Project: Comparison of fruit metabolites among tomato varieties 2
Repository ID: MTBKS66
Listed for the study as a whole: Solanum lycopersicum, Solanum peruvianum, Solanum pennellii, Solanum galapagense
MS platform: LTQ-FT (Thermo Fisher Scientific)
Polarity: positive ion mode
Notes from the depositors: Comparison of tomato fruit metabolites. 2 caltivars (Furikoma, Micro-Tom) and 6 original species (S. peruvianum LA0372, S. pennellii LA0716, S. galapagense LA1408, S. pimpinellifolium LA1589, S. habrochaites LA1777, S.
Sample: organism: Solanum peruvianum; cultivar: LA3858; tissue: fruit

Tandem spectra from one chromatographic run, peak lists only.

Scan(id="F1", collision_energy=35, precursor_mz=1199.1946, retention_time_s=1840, mz_values=np.array([769.3398, 972.3566, 1015.2329, 1066.3251, 1079.1503, 1106.8655, 1180.5071]), intensity_values=np.array([42, 28, 100, 13, 31, 47, 26]))

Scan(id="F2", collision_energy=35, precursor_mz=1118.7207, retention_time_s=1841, mz_values=np.array([414.2808, 704.4823, 705.5055, 720.0115, 771.3409, 794.4650, 795.3868, 838.0062, 902.3335, 908.8734, 924.3019, 956.3231, 989.5500, 1005.2227, 1020.5754, 1060.3988, 1100.5750, 1101.2229]), intensity_values=np.array([25, 22, 18, 26, 12, 10, 10, 22, 20, 14, 24, 100, 28, 20, 34, 37, 55, 41]))

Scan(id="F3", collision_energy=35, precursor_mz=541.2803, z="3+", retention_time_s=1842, mz_values=np.array([491.3620, 497.7350, 509.7125, 525.6387, 582.9026, 680.1601, 736.5206, 737.4218]), intensity_values=np.array([11, 3, 10, 5, 2, 4, 100, 3]))

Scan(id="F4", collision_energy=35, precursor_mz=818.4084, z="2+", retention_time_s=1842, mz_values=np.array([472.3976, 642.3096, 665.9648, 680.0289, 722.5623, 736.4946, 744.2986, 777.8204, 778.5363, 786.5710, 800.6313, 801.3173, 994.4663, 1065.4464, 1066.4811, 1164.5239, 1165.6801, 1221.4666]), intensity_values=np.array([8, 7, 14, 48, 14, 69, 10, 55, 14, 100, 7, 9, 10, 16, 7, 51, 19, 12]))

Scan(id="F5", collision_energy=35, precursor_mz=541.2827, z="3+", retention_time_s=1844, mz_values=np.array([491.3524, 497.8606, 509.6814, 525.7873, 582.7988, 679.7692, 736.4997]), intensity_values=np.array([11, 4, 8, 6, 2, 4, 100]))

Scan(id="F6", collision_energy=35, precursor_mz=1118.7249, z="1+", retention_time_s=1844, mz_values=np.array([378.3039, 610.3453, 719.0836, 732.0160, 761.3702, 775.5315, 776.1382, 794.4625, 919.5280, 956.2153, 1058.5583]), intensity_values=np.array([44, 29, 16, 13, 38, 23, 11, 100, 12, 90, 33]))

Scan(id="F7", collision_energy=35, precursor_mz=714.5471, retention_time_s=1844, mz_values=np.array([442.6556, 454.2524, 502.2800, 534.4375, 549.3135, 550.3198, 555.0411, 560.0684, 573.2878, 575.1384, 584.3778, 590.9577, 610.5489, 633.3170, 668.0029, 691.5209, 696.2933, 697.2606]), intensity_values=np.array([14, 42, 34, 25, 16, 21, 46, 59, 71, 30, 30, 67, 20, 35, 13, 17, 100, 14]))

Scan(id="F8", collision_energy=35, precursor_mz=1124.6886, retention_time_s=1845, mz_values=np.array([994.6240, 995.5393, 1038.7205, 1065.7338, 1066.6090, 1067.5674, 1096.6235, 1106.6211]), intensity_values=np.array([2, 7, 3, 14, 100, 5, 4, 25]))

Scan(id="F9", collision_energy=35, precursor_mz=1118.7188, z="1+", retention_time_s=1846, mz_values=np.array([372.3254, 422.7930, 484.3327, 583.6031, 603.0267, 654.2214, 669.7405, 705.1229, 759.0629, 775.7065, 793.3564, 794.2361, 797.3520, 831.5435, 955.8704, 956.4896, 995.8934, 1100.1350]), intensity_values=np.array([12, 15, 30, 35, 29, 42, 86, 56, 49, 21, 19, 54, 28, 40, 21, 49, 100, 49]))

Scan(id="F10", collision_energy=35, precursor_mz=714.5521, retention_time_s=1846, mz_values=np.array([264.1774, 279.7866, 349.2902, 453.4125, 478.4766, 501.8534, 520.9954, 551.5897, 552.2310, 558.4870, 571.3184, 573.4562, 588.5980, 652.2746, 670.1714, 680.9783, 696.3571, 705.5425]), intensity_values=np.array([6, 5, 14, 5, 13, 22, 13, 11, 10, 55, 5, 56, 21, 8, 7, 10, 100, 13]))

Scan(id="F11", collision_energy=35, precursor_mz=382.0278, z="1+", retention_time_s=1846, mz_values=np.array([313.1662, 314.0017]), intensity_values=np.array([9, 100]))

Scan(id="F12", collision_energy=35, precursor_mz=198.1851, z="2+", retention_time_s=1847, mz_values=np.array([67.1305, 69.0892, 72.1392, 79.0477, 81.1439, 83.1351, 86.1185, 93.1505, 95.0965, 97.0797, 100.2478, 107.1753, 111.1534, 114.1627, 121.1760, 125.0938, 128.2250, 180.2215]), intensity_values=np.array([15, 42, 15, 20, 45, 100, 19, 35, 52, 85, 29, 49, 27, 24, 51, 17, 27, 17]))

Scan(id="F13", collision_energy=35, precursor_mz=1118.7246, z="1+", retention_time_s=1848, mz_values=np.array([567.3441, 682.1847, 793.4468, 797.4458, 890.4197, 902.3654, 906.9294, 954.8809, 955.8916, 956.7777, 1047.7139, 1060.4727, 1100.3434]), intensity_values=np.array([30, 26, 45, 42, 42, 61, 100, 67, 90, 16, 78, 50, 60]))

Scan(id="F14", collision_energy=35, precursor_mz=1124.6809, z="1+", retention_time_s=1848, mz_values=np.array([864.6274, 995.6643, 1038.6450, 1065.8153, 1066.6357, 1067.6956, 1096.6432, 1105.7439, 1106.6235]), intensity_values=np.array([2, 8, 4, 25, 100, 2, 3, 4, 25]))

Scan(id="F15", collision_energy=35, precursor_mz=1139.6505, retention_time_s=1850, mz_values=np.array([1010.5448, 1053.4752, 1081.5566, 1111.6130, 1121.5641]), intensity_values=np.array([4, 2, 100, 3, 41]))

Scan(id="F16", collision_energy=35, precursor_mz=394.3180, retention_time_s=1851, mz_values=np.array([186.8034, 214.0824, 251.2491, 308.0655, 309.9182, 311.9917, 320.0298, 326.0955, 336.4177, 353.0702, 357.9454, 362.0616, 363.4372, 370.8328, 372.0254, 376.3479, 377.2429, 384.8451]), intensity_values=np.array([39, 14, 20, 14, 23, 61, 21, 78, 51, 34, 15, 13, 27, 32, 24, 100, 85, 32]))

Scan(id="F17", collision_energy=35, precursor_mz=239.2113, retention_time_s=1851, mz_values=np.array([108.9533, 109.9267, 117.1484, 133.1013, 155.1346, 157.1330, 168.0975, 171.1452, 177.0630, 192.1294, 193.2125, 195.2167, 197.1898, 203.0793, 211.2075, 221.1270, 222.0795, 230.2781]), intensity_values=np.array([32, 5, 9, 90, 15, 15, 10, 9, 20, 17, 20, 7, 28, 29, 40, 100, 18, 7]))

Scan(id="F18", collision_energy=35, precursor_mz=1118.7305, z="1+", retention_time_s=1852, mz_values=np.array([606.2927, 682.5439, 776.5704, 987.5256, 989.5580, 1032.0339, 1046.5193, 1058.6472, 1067.9917]), intensity_values=np.array([46, 43, 65, 63, 32, 100, 53, 49, 29]))

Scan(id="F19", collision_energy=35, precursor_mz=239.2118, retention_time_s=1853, mz_values=np.array([131.0839, 132.9999, 139.0633, 147.1511, 167.0628, 168.0356, 177.2262, 179.0023, 194.0614, 203.0022, 204.1707, 206.1937, 207.2357, 214.8993, 218.0326, 221.1486, 224.7887, 230.1348]), intensity_values=np.array([8, 7, 11, 9, 11, 8, 6, 6, 3, 7, 12, 13, 8, 5, 14, 100, 12, 19]))

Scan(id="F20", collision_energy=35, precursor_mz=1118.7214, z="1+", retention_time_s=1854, mz_values=np.array([504.5410, 583.1515, 648.3500, 776.2734, 794.8790, 865.5607, 939.4661, 1079.7505, 1090.5812, 1096.6367, 1100.0417]), intensity_values=np.array([11, 26, 64, 33, 52, 55, 77, 43, 100, 95, 62]))

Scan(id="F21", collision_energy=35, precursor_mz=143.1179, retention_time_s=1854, mz_values=np.array([101.9945, 107.0972, 114.9920, 125.0975, 134.1572]), intensity_values=np.array([14, 3, 2, 100, 5]))

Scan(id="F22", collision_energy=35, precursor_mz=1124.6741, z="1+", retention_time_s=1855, mz_values=np.array([994.7024, 995.5789, 1038.6594, 1065.6667, 1066.6016, 1067.6993, 1096.6589, 1105.8434, 1106.6626]), intensity_values=np.array([2, 7, 3, 23, 100, 4, 3, 5, 25]))

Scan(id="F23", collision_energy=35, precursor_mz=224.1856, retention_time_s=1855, mz_values=np.array([154.1580, 158.9898, 178.0599, 182.9198, 188.0123, 189.1896, 193.2239, 195.8501, 196.9639, 199.0203, 206.2401, 207.0871, 208.1527, 210.0992]), intensity_values=np.array([3, 2, 7, 54, 2, 3, 4, 4, 3, 3, 19, 82, 100, 5]))

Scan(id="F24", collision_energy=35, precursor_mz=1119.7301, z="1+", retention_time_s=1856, mz_values=np.array([660.3044, 733.2191, 938.1539, 957.1232, 969.3696]), intensity_values=np.array([38, 23, 100, 19, 19]))

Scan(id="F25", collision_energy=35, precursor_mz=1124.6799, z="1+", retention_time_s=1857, mz_values=np.array([864.5165, 994.5621, 995.5681, 1038.7042, 1065.9771, 1066.6846, 1067.6385, 1096.6582, 1106.5560]), intensity_values=np.array([3, 3, 9, 4, 36, 100, 3, 4, 35]))

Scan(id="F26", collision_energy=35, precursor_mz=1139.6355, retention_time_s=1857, mz_values=np.array([1010.4692, 1053.6824, 1081.5897, 1111.5386, 1121.5842]), intensity_values=np.array([5, 3, 100, 2, 37]))

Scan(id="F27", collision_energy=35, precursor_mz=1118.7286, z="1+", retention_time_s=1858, mz_values=np.array([537.0085, 581.4025, 681.4207, 730.5088, 809.4684, 862.5078, 872.4878, 894.5844, 909.4197, 938.3257, 952.7439, 989.7028, 1060.3689, 1074.4353, 1087.9229, 1100.5717]), intensity_values=np.array([35, 10, 47, 73, 23, 85, 54, 57, 21, 19, 37, 44, 100, 64, 42, 53]))

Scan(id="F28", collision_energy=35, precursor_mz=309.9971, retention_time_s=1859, mz_values=np.array([175.0194, 176.9682, 202.0052, 204.0202, 208.0455, 209.0660, 210.1361, 211.1224, 240.0170, 244.0449, 245.1052, 246.0427, 247.1232, 267.9626, 281.9737, 291.1790]), intensity_values=np.array([3, 6, 8, 19, 4, 6, 2, 4, 2, 27, 4, 51, 8, 37, 100, 4]))

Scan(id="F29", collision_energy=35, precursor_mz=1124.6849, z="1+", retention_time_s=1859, mz_values=np.array([864.5319, 994.6841, 995.6179, 1038.6694, 1065.8265, 1066.6277, 1067.7092, 1096.6671, 1105.5073, 1106.6171]), intensity_values=np.array([3, 3, 8, 3, 25, 100, 5, 4, 2, 29]))

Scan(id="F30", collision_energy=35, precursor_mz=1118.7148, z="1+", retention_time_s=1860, mz_values=np.array([696.0215, 795.4581, 902.2758, 956.3988, 962.8461, 1005.7344, 1014.3599]), intensity_values=np.array([87, 66, 53, 78, 48, 97, 100]))

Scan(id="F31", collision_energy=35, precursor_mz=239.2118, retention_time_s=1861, mz_values=np.array([89.0189, 127.0287, 133.1036, 151.1423, 155.0176, 161.1768, 163.0282, 165.0101, 167.1087, 175.1788, 183.2304, 192.9174, 197.1779, 204.0764, 208.0626, 221.2367, 222.8402, 230.2653]), intensity_values=np.array([9, 9, 38, 48, 14, 7, 10, 12, 8, 22, 7, 12, 58, 15, 9, 92, 15, 100]))

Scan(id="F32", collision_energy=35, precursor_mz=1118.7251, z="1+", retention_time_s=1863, mz_values=np.array([485.4803, 761.6576, 793.2133, 800.0057, 902.3557, 909.7155, 955.9667, 980.7765, 993.2698, 996.4916, 1005.8839, 1058.5365, 1100.4198]), intensity_values=np.array([15, 41, 10, 8, 15, 22, 71, 11, 52, 100, 19, 19, 22]))

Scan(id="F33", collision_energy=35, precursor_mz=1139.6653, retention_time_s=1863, mz_values=np.array([1010.5144, 1053.5797, 1081.5388, 1082.6342, 1111.5536, 1121.5514]), intensity_values=np.array([4, 3, 100, 4, 3, 42]))

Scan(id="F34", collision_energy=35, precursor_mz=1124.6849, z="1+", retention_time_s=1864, mz_values=np.array([995.5984, 1038.6306, 1065.6533, 1066.5808, 1067.6416, 1096.7305, 1106.5527]), intensity_values=np.array([7, 4, 14, 100, 4, 4, 28]))

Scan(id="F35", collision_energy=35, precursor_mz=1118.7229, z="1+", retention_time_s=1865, mz_values=np.array([372.2102, 513.7180, 554.1796, 681.3202, 901.3727, 937.9359, 956.2039, 1054.4418, 1059.4846, 1074.1207, 1088.3958, 1090.3289, 1100.7390, 1104.7441]), intensity_values=np.array([11, 58, 16, 66, 37, 31, 52, 100, 46, 43, 76, 38, 18, 50]))

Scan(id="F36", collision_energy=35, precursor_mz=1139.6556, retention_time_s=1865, mz_values=np.array([1010.5139, 1053.5873, 1081.5398, 1082.5986, 1111.6074, 1121.5742]), intensity_values=np.array([4, 2, 100, 4, 3, 40]))

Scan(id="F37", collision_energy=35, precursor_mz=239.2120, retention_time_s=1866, mz_values=np.array([87.1237, 89.0683, 94.9862, 122.9988, 131.1314, 132.9735, 151.0937, 162.9182, 168.1354, 176.0626, 179.0016, 202.1295, 203.0877, 204.1628, 208.0431, 221.1570, 221.7751, 230.0343]), intensity_values=np.array([13, 17, 22, 15, 14, 72, 25, 31, 16, 33, 14, 99, 65, 64, 70, 100, 20, 14]))

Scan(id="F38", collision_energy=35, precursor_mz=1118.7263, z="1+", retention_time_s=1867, mz_values=np.array([357.9536, 505.5358, 632.9908, 681.3686, 743.4723, 795.2755, 806.2575, 862.6428, 890.5284, 909.7223, 938.3688, 1101.0154]), intensity_values=np.array([21, 56, 22, 38, 17, 100, 46, 15, 57, 23, 67, 49]))

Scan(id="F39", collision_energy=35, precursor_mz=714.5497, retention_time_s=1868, mz_values=np.array([279.9620, 427.3243, 440.1198, 502.4239, 516.1914, 534.4149, 548.3438, 554.1378, 573.5970, 581.2079, 605.1383, 606.7850, 633.3344, 652.4654, 663.6265, 670.2460, 686.8002, 696.6934]), intensity_values=np.array([25, 22, 15, 100, 18, 35, 33, 53, 82, 36, 31, 15, 36, 36, 19, 34, 28, 43]))

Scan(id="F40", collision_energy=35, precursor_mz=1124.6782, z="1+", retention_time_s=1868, mz_values=np.array([864.5381, 995.7085, 1038.6541, 1065.7233, 1066.6091, 1067.5735, 1096.6140, 1105.8175, 1106.6727]), intensity_values=np.array([3, 8, 4, 24, 100, 3, 4, 5, 25]))

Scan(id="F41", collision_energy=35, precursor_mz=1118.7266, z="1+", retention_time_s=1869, mz_values=np.array([452.1599, 572.3770, 663.0428, 863.5226, 890.2504, 947.2039, 1065.9385, 1100.6219]), intensity_values=np.array([45, 35, 29, 49, 15, 52, 23, 100]))

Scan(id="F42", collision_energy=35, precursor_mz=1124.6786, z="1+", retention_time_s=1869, mz_values=np.array([864.4896, 899.3197, 995.7042, 1038.6050, 1065.7318, 1066.6387, 1067.6016, 1096.5651, 1106.5198]), intensity_values=np.array([2, 3, 6, 4, 22, 100, 4, 4, 31]))

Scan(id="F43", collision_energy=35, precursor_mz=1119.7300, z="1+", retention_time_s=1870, mz_values=np.array([651.6527, 747.3947, 794.5404, 934.0126, 990.0424, 1047.2516, 1100.3368, 1101.8704]), intensity_values=np.array([86, 48, 100, 55, 21, 54, 29, 94]))

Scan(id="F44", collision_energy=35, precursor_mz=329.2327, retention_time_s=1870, mz_values=np.array([98.9314, 175.0060, 177.1120, 186.9967, 246.8413, 251.0323, 253.0472, 269.2848, 270.1033, 284.2561, 285.2117, 286.2014, 287.9587, 293.2913, 302.0686, 305.7908, 308.3051, 311.2984]), intensity_values=np.array([9, 19, 17, 10, 5, 64, 100, 5, 5, 12, 7, 17, 22, 20, 4, 5, 6, 97]))

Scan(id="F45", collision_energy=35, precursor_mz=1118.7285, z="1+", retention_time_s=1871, mz_values=np.array([526.1907, 666.4819, 672.1115, 838.7761, 907.9457, 909.1996, 989.5352, 1005.5914, 1029.3525, 1101.0643]), intensity_values=np.array([12, 23, 100, 20, 13, 25, 19, 50, 29, 7]))

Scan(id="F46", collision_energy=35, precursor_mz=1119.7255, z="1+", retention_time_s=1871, mz_values=np.array([487.2560, 811.5419, 956.9320, 1021.2225, 1022.2728, 1041.2812, 1060.6039, 1073.2677, 1076.0002]), intensity_values=np.array([13, 34, 100, 93, 53, 87, 70, 24, 43]))

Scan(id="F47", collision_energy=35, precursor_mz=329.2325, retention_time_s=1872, mz_values=np.array([157.1477, 175.0119, 177.1313, 187.0855, 215.1507, 251.0254, 252.9838, 279.3006, 284.1994, 285.3124, 286.1519, 288.2237, 293.1791, 301.2682, 311.1102, 312.1949, 313.8008, 323.0937]), intensity_values=np.array([7, 20, 14, 10, 4, 39, 100, 5, 3, 21, 31, 6, 17, 4, 96, 9, 9, 3]))

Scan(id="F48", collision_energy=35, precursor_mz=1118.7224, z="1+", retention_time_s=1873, mz_values=np.array([797.5747, 892.8885, 901.2687, 956.3927, 992.2731, 1006.8896, 1058.3624]), intensity_values=np.array([36, 100, 57, 33, 37, 63, 34]))

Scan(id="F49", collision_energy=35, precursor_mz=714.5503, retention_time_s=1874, mz_values=np.array([394.8232, 408.0588, 472.7435, 501.1755, 534.4383, 567.5646, 570.0093, 570.9219, 573.5118, 614.6033, 618.9474, 623.9703, 670.4288, 672.2604, 679.2386, 687.4608, 696.4970, 697.2502]), intensity_values=np.array([100, 23, 33, 20, 76, 51, 31, 33, 87, 29, 35, 28, 58, 54, 32, 21, 67, 41]))

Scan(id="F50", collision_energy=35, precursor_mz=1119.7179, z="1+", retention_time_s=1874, mz_values=np.array([339.1951, 608.2416, 706.3297, 923.3923, 939.1945, 957.3878, 1001.4434, 1059.5427, 1099.2574, 1101.4034]), intensity_values=np.array([19, 75, 56, 21, 71, 100, 41, 38, 47, 86]))

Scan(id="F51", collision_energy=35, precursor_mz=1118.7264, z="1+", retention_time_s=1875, mz_values=np.array([387.1599, 501.2139, 794.5641, 892.1862, 907.2240, 986.3018, 1100.4152]), intensity_values=np.array([16, 18, 100, 32, 25, 60, 48]))

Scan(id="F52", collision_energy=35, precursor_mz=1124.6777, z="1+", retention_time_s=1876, mz_values=np.array([994.5605, 995.6661, 1038.7144, 1065.5508, 1066.5842, 1067.5498, 1096.6648, 1105.7748, 1106.6171]), intensity_values=np.array([3, 7, 3, 40, 100, 3, 4, 10, 23]))

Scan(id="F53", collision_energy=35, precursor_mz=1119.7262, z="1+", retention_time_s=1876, mz_values=np.array([663.5355, 795.5795, 955.0548, 957.7299, 982.0151, 1007.1960]), intensity_values=np.array([17, 49, 100, 36, 30, 9]))

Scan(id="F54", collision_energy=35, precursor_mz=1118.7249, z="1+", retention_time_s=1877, mz_values=np.array([455.8214, 679.5514, 681.1898, 688.2367, 776.8398, 793.4421, 873.8530, 876.5189, 919.3118, 1043.3694, 1100.5825]), intensity_values=np.array([13, 37, 100, 86, 36, 86, 43, 90, 21, 50, 91]))

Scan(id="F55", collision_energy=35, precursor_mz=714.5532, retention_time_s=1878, mz_values=np.array([374.2504, 379.1735, 452.1769, 502.2180, 549.5085, 567.3441, 573.4796, 580.3793, 587.3906, 614.3050, 622.3216, 640.5807, 645.4767, 660.0291, 664.0208, 670.1257, 672.6719, 696.2578]), intensity_values=np.array([22, 13, 10, 17, 8, 14, 100, 10, 8, 9, 20, 9, 18, 14, 13, 23, 24, 53]))

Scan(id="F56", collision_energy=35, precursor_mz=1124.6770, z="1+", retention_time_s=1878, mz_values=np.array([864.4348, 994.6785, 995.6548, 1038.6921, 1065.6772, 1066.6414, 1067.7595, 1096.1931, 1096.7942, 1105.9585, 1106.6584]), intensity_values=np.array([2, 2, 8, 3, 16, 100, 2, 2, 2, 3, 23]))

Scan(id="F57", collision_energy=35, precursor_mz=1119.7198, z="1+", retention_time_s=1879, mz_values=np.array([615.4163, 774.8160, 795.1705, 841.6467, 1075.9545]), intensity_values=np.array([12, 7, 100, 27, 17]))

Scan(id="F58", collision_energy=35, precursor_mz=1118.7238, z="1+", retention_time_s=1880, mz_values=np.array([681.4913, 728.2500, 956.3634, 1100.5680]), intensity_values=np.array([83, 22, 100, 51]))

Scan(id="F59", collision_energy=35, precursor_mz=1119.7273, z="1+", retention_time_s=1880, mz_values=np.array([666.0295, 777.3071, 794.3225, 795.3453, 812.8689, 819.1061, 848.4844, 852.3345, 906.9808, 921.7786, 957.0159, 957.6226, 968.2913, 974.4172, 1101.8356, 1102.6873]), intensity_values=np.array([89, 16, 9, 100, 47, 90, 30, 11, 12, 20, 31, 38, 33, 33, 19, 10]))

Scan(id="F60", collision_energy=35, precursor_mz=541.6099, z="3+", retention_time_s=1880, mz_values=np.array([491.5867, 498.1314, 509.8632, 526.0048, 582.9969, 680.2629, 736.7260, 737.3967]), intensity_values=np.array([12, 4, 10, 5, 3, 4, 100, 11]))

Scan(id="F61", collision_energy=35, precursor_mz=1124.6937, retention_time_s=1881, mz_values=np.array([864.4825, 994.7043, 995.6235, 1038.7235, 1065.8328, 1066.6517, 1067.6721, 1096.7336, 1105.5967, 1106.6592]), intensity_values=np.array([2, 2, 8, 4, 25, 100, 3, 4, 3, 28]))

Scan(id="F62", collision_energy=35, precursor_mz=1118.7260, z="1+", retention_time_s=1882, mz_values=np.array([607.1102, 697.6315, 705.5181, 793.3832, 813.1746, 850.3014, 877.6447, 954.4139, 956.3060, 990.2876, 1060.6140, 1090.5658, 1100.1749]), intensity_values=np.array([12, 4, 9, 4, 13, 19, 8, 100, 24, 5, 5, 9, 6]))

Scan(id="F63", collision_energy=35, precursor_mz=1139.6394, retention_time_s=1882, mz_values=np.array([1010.5549, 1053.6470, 1081.5502, 1111.6311, 1121.5865]), intensity_values=np.array([5, 4, 100, 3, 40]))

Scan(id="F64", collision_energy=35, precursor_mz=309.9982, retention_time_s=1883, mz_values=np.array([175.0127, 177.1015, 202.0105, 204.0089, 208.1584, 209.1131, 210.0564, 211.1282, 225.0297, 240.0616, 244.0929, 245.1516, 246.0618, 247.0898, 267.9427, 282.0856, 291.3030]), intensity_values=np.array([3, 6, 8, 19, 3, 6, 2, 5, 2, 3, 28, 5, 56, 9, 41, 100, 2]))

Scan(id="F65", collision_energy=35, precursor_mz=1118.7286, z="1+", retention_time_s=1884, mz_values=np.array([378.0938, 486.1174, 608.4091, 774.3150, 794.3818, 883.8927, 937.9994, 956.4579, 1000.5344, 1028.0902, 1029.7642]), intensity_values=np.array([11, 15, 12, 22, 62, 9, 21, 100, 9, 14, 9]))

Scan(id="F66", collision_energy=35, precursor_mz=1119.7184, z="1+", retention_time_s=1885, mz_values=np.array([688.3784, 777.4575, 793.0664, 861.2792, 875.4246, 892.3993, 901.0031, 925.3831, 957.2825, 1073.1572, 1083.7134, 1101.4854]), intensity_values=np.array([26, 14, 53, 19, 8, 70, 36, 15, 100, 25, 27, 67]))

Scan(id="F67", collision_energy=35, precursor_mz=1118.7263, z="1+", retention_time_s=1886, mz_values=np.array([350.3985, 501.2996, 520.3901, 607.2302, 672.5616, 681.3541, 704.5289, 776.0925, 794.3815, 836.3076, 867.4281, 920.1619, 920.8285, 924.4587, 938.0422, 956.3169, 988.8986, 1056.0255]), intensity_values=np.array([15, 15, 28, 27, 13, 20, 17, 25, 53, 16, 22, 91, 11, 25, 27, 100, 20, 31]))

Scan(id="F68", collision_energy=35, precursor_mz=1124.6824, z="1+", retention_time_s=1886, mz_values=np.array([994.6182, 995.5823, 1038.6558, 1065.6454, 1066.6284, 1067.5808, 1096.6006, 1105.6410, 1106.6038]), intensity_values=np.array([4, 6, 4, 53, 100, 4, 3, 13, 28]))

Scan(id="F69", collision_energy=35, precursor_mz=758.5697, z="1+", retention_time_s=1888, mz_values=np.array([298.1008, 319.2420, 429.0413, 447.4478, 478.3711, 495.9943, 496.6727, 497.6035, 502.2970, 520.2301, 573.4471, 575.3822, 596.5645, 598.2100, 631.8522, 680.1644, 703.0361, 740.2850]), intensity_values=np.array([21, 6, 11, 14, 78, 35, 56, 5, 100, 4, 8, 21, 4, 7, 13, 13, 10, 39]))

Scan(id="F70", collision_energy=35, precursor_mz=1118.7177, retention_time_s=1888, mz_values=np.array([604.5084, 620.5007, 625.8024, 705.5022, 761.2233, 794.4457, 815.5475, 913.2135, 956.2178, 986.3220, 987.5767, 1002.0358, 1058.4456, 1082.5125, 1101.0616]), intensity_values=np.array([20, 14, 8, 19, 78, 100, 33, 24, 46, 13, 25, 10, 25, 88, 27]))

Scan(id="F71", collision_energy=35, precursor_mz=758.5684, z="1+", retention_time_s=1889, mz_values=np.array([281.1851, 343.0109, 434.4153, 478.5743, 479.3830, 494.2789, 496.4160, 502.4642, 503.0669, 534.5298, 559.2871, 573.3132, 575.4929, 610.3404, 660.4573, 669.4067, 737.3419, 740.3607]), intensity_values=np.array([60, 8, 16, 30, 18, 8, 72, 99, 10, 14, 11, 68, 51, 22, 14, 21, 9, 100]))

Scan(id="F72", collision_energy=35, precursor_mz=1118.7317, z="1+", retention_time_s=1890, mz_values=np.array([413.2339, 665.4435, 675.6696, 681.3336, 682.1692, 691.5297, 744.0829, 763.1562, 794.2177, 817.2631, 897.1720, 956.3154, 1028.3892, 1074.6223, 1100.3779]), intensity_values=np.array([7, 21, 26, 29, 31, 11, 48, 9, 34, 25, 100, 97, 78, 40, 83]))

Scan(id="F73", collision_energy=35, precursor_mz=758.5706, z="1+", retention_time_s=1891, mz_values=np.array([229.2486, 281.2076, 325.0113, 373.2814, 424.9259, 442.1958, 478.4840, 496.2302, 497.7674, 500.1994, 502.5865, 540.0270, 577.9796, 641.4396, 643.0600, 675.7444, 680.6155, 740.6021]), intensity_values=np.array([10, 44, 4, 6, 40, 13, 59, 56, 4, 10, 100, 6, 4, 3, 41, 18, 17, 45]))

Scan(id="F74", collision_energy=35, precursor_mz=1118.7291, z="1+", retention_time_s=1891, mz_values=np.array([663.4735, 673.5949, 776.3964, 795.5677, 839.6379, 956.2855, 964.3477, 1028.7664]), intensity_values=np.array([22, 6, 21, 86, 9, 100, 73, 44]))
